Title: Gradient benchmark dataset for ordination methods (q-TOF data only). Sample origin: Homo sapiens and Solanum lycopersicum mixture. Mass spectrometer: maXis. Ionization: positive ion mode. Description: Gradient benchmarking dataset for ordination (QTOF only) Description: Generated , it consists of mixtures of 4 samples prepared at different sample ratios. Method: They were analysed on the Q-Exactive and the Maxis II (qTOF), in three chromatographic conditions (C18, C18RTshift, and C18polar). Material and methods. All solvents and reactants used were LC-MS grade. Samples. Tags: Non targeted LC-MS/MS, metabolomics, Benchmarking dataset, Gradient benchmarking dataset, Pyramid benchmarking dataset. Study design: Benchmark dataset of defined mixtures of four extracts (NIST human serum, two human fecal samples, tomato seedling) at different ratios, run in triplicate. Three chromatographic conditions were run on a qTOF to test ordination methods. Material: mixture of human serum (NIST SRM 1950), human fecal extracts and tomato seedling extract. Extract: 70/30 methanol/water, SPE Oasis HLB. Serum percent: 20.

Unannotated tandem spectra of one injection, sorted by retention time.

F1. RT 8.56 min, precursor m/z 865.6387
M/Z                  RelativeIntensity
227.107              5
321.276              9
403.281              27
404.285              12
483.339              13
484.353              33
485.359              100
486.363              35
487.368              7

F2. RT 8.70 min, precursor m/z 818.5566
M/Z                  RelativeIntensity
277.213              8
401.266              27
402.265              6
440.288              100
441.292              30

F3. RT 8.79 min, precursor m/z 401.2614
M/Z                  RelativeIntensity
95.048               3
98.975               3
113.058              13
115.963              1
125.020              4
131.085              1
153.003              1
333.218              1
334.209              1
341.246              2
357.212              1
375.222              4
376.229              2
401.266              100

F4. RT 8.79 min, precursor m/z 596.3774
M/Z                  RelativeIntensity
113.058              46
121.100              31
187.026              31
197.044              26
221.153              28
235.062              33
301.253              100
302.256              39
333.173              90
334.178              28
335.169              38
373.181              51
435.202              34
437.199              25

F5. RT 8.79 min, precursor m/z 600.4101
M/Z                  RelativeIntensity
145.099              47
147.078              34
157.100              47
159.116              39
165.091              47
171.116              40
185.131              51
197.132              33
203.144              55
209.133              32
221.153              100
233.153              38
303.194              38
352.238              54

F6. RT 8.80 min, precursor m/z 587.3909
M/Z                  RelativeIntensity
113.058              30
209.120              97
218.125              66
219.017              22
333.210              14
357.211              30
361.202              12
375.219              100
376.223              20
398.257              19
398.757              13
399.220              16
417.231              25
558.012              13

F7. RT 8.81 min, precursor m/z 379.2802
M/Z                  RelativeIntensity
91.053               9
93.069               10
95.047               45
95.084               10
105.069              9
107.084              9
113.058              100
119.084              9
121.100              13
131.084              12
133.101              9
135.115              13
145.100              10
219.210              10

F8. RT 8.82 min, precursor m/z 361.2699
M/Z                  RelativeIntensity
91.051               28
93.069               26
95.047               100
107.047              17
119.084              15
121.101              12
131.083              21
133.099              12
135.078              14
135.117              12
143.083              13
159.110              12
171.118              19
268.301              12

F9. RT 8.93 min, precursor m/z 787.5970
M/Z                  RelativeIntensity
401.265              11
402.271              8
405.297              100
406.301              26
407.304              4

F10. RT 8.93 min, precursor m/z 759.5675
M/Z                  RelativeIntensity
377.265              98
378.272              29
379.274              6
401.263              14
402.270              12
403.277              4
405.298              100
406.298              25

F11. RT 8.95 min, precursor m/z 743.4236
M/Z                  RelativeIntensity
93.071               15
195.096              12
219.011              10
249.190              10
401.265              23
402.268              10
405.299              24
465.212              100
466.204              29
519.287              58
520.290              22
573.497              14
581.377              17
741.383              12

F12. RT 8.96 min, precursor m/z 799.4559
M/Z                  RelativeIntensity
293.175              5
307.222              5
331.189              8
337.172              5
359.033              6
377.263              11
419.318              5
471.389              8
491.260              25
492.279              9
549.273              6
550.276              5
598.418              5
799.455              100

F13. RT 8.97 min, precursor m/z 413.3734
M/Z                  RelativeIntensity
149.095              100
150.099              10
174.103              9
175.111              14
189.127              67
190.130              11
203.143              8

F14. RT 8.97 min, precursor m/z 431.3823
M/Z                  RelativeIntensity
149.095              100
150.099              13
175.110              8
189.126              32
203.140              4

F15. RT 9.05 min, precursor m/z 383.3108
M/Z                  RelativeIntensity
91.053               43
93.068               48
95.084               82
105.069              43
107.084              58
109.099              71
119.084              32
121.100              100
133.100              47
135.116              55
147.117              35
149.132              27
161.131              28
175.148              23

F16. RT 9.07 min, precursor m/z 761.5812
M/Z                  RelativeIntensity
377.265              22
378.269              5
379.281              45
380.283              11
405.296              100
406.300              23

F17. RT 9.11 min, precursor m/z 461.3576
M/Z                  RelativeIntensity
109.100              4
149.095              8
163.111              5
164.082              8
165.091              100
166.092              10
177.089              14
191.109              9
203.106              4
205.121              12
444.364              10

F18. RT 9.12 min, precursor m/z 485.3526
M/Z                  RelativeIntensity
321.276              96
322.279              24
323.281              4
483.344              9
485.358              100

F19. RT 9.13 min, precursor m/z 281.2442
M/Z                  RelativeIntensity
91.052               54
93.066               29
95.083               100
105.069              50
107.084              70
109.100              54
119.084              55
121.100              40
133.100              51
135.115              41
147.114              64
161.133              39
163.147              23
245.226              34

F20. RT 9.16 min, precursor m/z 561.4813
M/Z                  RelativeIntensity
95.084               55
109.100              66
123.115              46
133.100              61
135.116              45
147.116              75
149.131              47
161.132              73
163.148              36
175.148              44
189.162              40
245.226              100
263.236              77
561.485              43

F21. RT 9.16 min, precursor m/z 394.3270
M/Z                  RelativeIntensity
86.094               65
93.068               26
95.084               30
109.099              23
119.084              10
121.099              15
123.075              10
123.116              21
132.101              100
133.101              23
137.130              11
147.117              11
161.128              10
263.238              13

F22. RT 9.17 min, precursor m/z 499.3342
M/Z                  RelativeIntensity
121.097              3
124.047              2
181.084              2
199.148              2
207.174              2
209.133              2
223.093              3
351.195              2
372.266              2
481.331              2
483.376              2
497.320              2
497.354              3
499.340              100

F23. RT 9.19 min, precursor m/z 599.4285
M/Z                  RelativeIntensity
119.086              4
145.100              4
147.115              5
195.118              5
221.153              7
319.193              19
320.201              6
337.204              100
338.207              15
355.214              9
356.208              4

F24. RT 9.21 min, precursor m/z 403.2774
M/Z                  RelativeIntensity
114.060              5
117.956              8
121.093              5
131.000              11
133.973              11
166.983              6
195.101              7
245.030              8
281.015              5
287.948              6
329.126              5
337.207              5
382.195              5
403.281              100

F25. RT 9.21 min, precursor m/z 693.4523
M/Z                  RelativeIntensity
189.004              36
190.998              11
203.024              16
209.079              13
239.057              13
335.162              24
337.167              100
337.273              12
339.163              36
355.190              27
356.196              12
379.283              25
413.221              15
622.029              17

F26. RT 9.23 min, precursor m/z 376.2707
M/Z                  RelativeIntensity
91.051               10
107.085              9
109.098              14
121.064              57
131.000              15
135.118              11
149.009              28
149.131              12
167.022              24
223.047              13
321.210              11
339.219              100
340.221              24
357.229              33

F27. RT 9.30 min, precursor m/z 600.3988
M/Z                  RelativeIntensity
145.102              26
165.089              14
171.114              14
197.127              15
203.140              18
209.132              21
221.153              29
253.155              14
303.197              20
319.197              22
337.206              100
338.208              39
352.240              16
355.218              24

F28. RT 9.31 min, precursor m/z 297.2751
M/Z                  RelativeIntensity
93.069               52
95.083               57
97.064               42
97.098               39
107.085              97
111.077              27
111.116              32
121.099              100
135.115              89
149.131              58
163.146              21
177.163              18
191.181              22
247.239              24

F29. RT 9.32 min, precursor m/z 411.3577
M/Z                  RelativeIntensity
109.101              65
119.084              38
133.100              58
135.115              67
147.115              65
149.132              46
161.132              72
175.147              100
177.161              46
187.147              54
189.164              63
191.179              36
203.178              84
215.180              39

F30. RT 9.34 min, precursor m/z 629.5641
M/Z                  RelativeIntensity
97.100               6
121.098              10
135.116              18
149.132              18
153.126              8
163.148              11
177.163              11
191.180              7
247.241              88
248.244              19
265.252              92
266.256              19
297.278              100
298.282              21

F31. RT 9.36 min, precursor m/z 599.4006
M/Z                  RelativeIntensity
183.030              16
187.025              19
283.048              18
285.259              16
303.267              45
321.279              100
322.282              25
335.186              17
374.200              19
375.197              38
395.209              22
437.217              55
438.224              22
439.217              23

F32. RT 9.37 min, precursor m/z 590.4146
M/Z                  RelativeIntensity
189.121              16
210.128              80
219.018              19
219.132              61
321.278              51
335.225              14
359.226              80
360.228              26
377.236              100
378.240              22
400.269              38
400.776              20
401.236              40
419.247              29

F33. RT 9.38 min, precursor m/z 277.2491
M/Z                  RelativeIntensity
91.054               16
95.048               100
96.051               8
105.067              4
107.084              4
109.063              10
119.084              6
277.251              8

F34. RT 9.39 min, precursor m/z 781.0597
M/Z                  RelativeIntensity
400.274              11
400.775              5
403.281              100
404.284              15

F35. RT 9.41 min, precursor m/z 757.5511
M/Z                  RelativeIntensity
184.072              9
377.264              27
378.268              7
403.281              100
404.283              23

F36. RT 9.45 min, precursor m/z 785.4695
M/Z                  RelativeIntensity
403.281              100
404.285              30
405.291              6
785.480              15

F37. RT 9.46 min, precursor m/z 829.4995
M/Z                  RelativeIntensity
123.039              4
147.116              4
195.137              4
277.255              10
333.202              10
337.185              4
377.267              8
437.217              6
439.236              5
519.297              16
520.302              5
551.269              4
566.552              8
829.507              100

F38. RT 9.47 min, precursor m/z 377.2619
M/Z                  RelativeIntensity
95.046               7
113.058              54
125.017              10
161.012              5
171.030              5
174.981              7
184.006              6
185.013              8
189.005              9
243.091              5
295.229              5
295.264              20
377.263              100

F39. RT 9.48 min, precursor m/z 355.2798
M/Z                  RelativeIntensity
95.047               35
96.050               4
113.058              100
114.061              6
277.251              38
278.256              8
295.262              16

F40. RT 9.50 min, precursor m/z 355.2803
M/Z                  RelativeIntensity
95.047               52
105.068              4
109.063              5
113.058              100
114.063              4
277.251              35
278.257              6
295.261              13
296.262              5

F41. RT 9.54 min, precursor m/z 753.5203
M/Z                  RelativeIntensity
377.265              100
378.271              20
399.249              63
400.252              20
403.280              10

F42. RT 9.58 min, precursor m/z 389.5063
M/Z                  RelativeIntensity
95.088               6
108.045              28
110.060              18
136.038              100
142.087              5
149.026              7
149.098              6
154.049              12
234.106              5
239.241              8
248.120              6
304.193              5
348.286              8
374.268              25

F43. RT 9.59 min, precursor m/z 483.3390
M/Z                  RelativeIntensity
84.078               8
95.048               8
109.100              8
123.116              9
147.119              8
149.095              16
163.120              8
163.144              12
203.175              8
228.224              13
465.329              45
466.348              11
481.362              30
483.342              100

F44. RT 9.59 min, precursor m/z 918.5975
M/Z                  RelativeIntensity
319.238              6
337.252              23
338.250              6
339.265              4
357.274              5
490.293              100
491.301              28
492.306              8
508.301              11
509.302              7
526.314              5

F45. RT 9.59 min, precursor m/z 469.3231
M/Z                  RelativeIntensity
119.083              10
161.132              10
163.149              9
165.129              8
187.146              15
188.072              15
190.167              10
201.168              10
202.165              9
209.081              9
213.088              100
214.092              25
409.339              8
469.326              35

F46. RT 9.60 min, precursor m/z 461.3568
M/Z                  RelativeIntensity
149.095              100
150.100              12
163.110              6
165.090              71
177.089              15
187.111              6
189.089              4
191.107              10
203.108              12
205.121              19
213.126              4
219.135              10
231.139              5
427.355              9

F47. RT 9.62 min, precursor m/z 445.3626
M/Z                  RelativeIntensity
149.095              32
150.097              6
163.112              11
165.090              100
166.093              7
175.109              9
177.090              20
189.087              7
191.106              25
203.106              15
203.143              6
205.122              32
217.123              7
219.135              7

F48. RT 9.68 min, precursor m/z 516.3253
M/Z                  RelativeIntensity
132.043              11
134.059              27
144.054              6
160.039              56
161.040              5
178.049              100
179.050              15
196.060              14
238.071              42
239.078              7

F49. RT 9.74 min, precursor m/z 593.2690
M/Z                  RelativeIntensity
104.105              2
281.141              3
282.278              3
283.259              3
299.249              2
335.252              7
460.222              3
461.236              3
505.225              3
533.253              23
534.263              12
564.240              3
591.458              3
593.275              100

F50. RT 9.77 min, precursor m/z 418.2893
M/Z                  RelativeIntensity
108.044              19
121.100              11
135.113              12
136.038              100
152.034              23
154.048              12
204.065              14
218.080              17
232.098              13
236.087              10
246.116              13
250.112              15
264.122              17
400.285              15

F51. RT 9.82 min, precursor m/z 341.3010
M/Z                  RelativeIntensity
79.053               6
81.067               9
95.085               100
96.067               4
96.087               16
97.097               15
105.038              4
107.086              5
109.099              36
110.095              7
111.115              10
123.114              11
183.037              7

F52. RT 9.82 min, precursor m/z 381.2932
M/Z                  RelativeIntensity
95.047               42
95.082               10
96.052               12
109.063              7
109.100              14
113.059              100
114.063              9
117.071              16
135.116              11
159.116              12
167.107              7
221.190              12
239.201              9
303.266              9

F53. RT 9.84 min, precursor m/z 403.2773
M/Z                  RelativeIntensity
113.057              18
116.972              7
117.959              5
120.079              8
125.017              14
133.098              5
133.974              7
137.056              43
138.060              6
166.085              5
191.104              5
247.936              6
343.258              5
403.280              100

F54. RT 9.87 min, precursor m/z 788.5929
M/Z                  RelativeIntensity
95.083               7
138.128              6
177.089              6
184.073              45
185.083              6
222.179              6
236.157              12
250.175              35
251.177              9
266.173              15
403.280              100
404.284              79
405.286              43
406.291              8

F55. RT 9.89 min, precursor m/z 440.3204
M/Z                  RelativeIntensity
158.032              28
159.036              2
160.048              2
176.042              1
199.074              4
200.078              1
209.080              1
305.280              14
306.281              3
422.323              2
440.325              100

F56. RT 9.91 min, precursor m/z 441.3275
M/Z                  RelativeIntensity
123.114              2
158.033              49
159.037              6
160.049              6
165.091              5
199.073              6
305.280              23
306.285              5
422.316              2
425.302              3
441.331              100

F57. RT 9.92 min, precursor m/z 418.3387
M/Z                  RelativeIntensity
109.101              5
136.050              27
137.058              87
138.065              35
150.067              12
161.059              6
163.074              9
175.075              8
177.090              100
178.094              12
191.105              9
192.112              4
400.332              81
401.336              20

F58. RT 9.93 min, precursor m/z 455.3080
M/Z                  RelativeIntensity
85.029               9
95.081               4
109.099              4
144.104              4
165.090              5
173.020              100
174.026              8
175.033              6
191.106              7
200.202              5
210.877              4
223.095              6
397.331              4
455.305              20

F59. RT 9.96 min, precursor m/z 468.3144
M/Z                  RelativeIntensity
95.082               6
123.037              6
167.100              5
187.036              100
187.142              6
188.040              9
195.075              6
203.180              9
207.173              9
223.091              9
468.319              33

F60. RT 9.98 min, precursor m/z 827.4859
M/Z                  RelativeIntensity
201.161              5
379.277              5
381.312              12
382.314              6
399.320              8
407.308              8
415.307              6
468.316              9
469.334              6
519.295              24
520.295              5
549.262              10
566.545              7
827.490              100
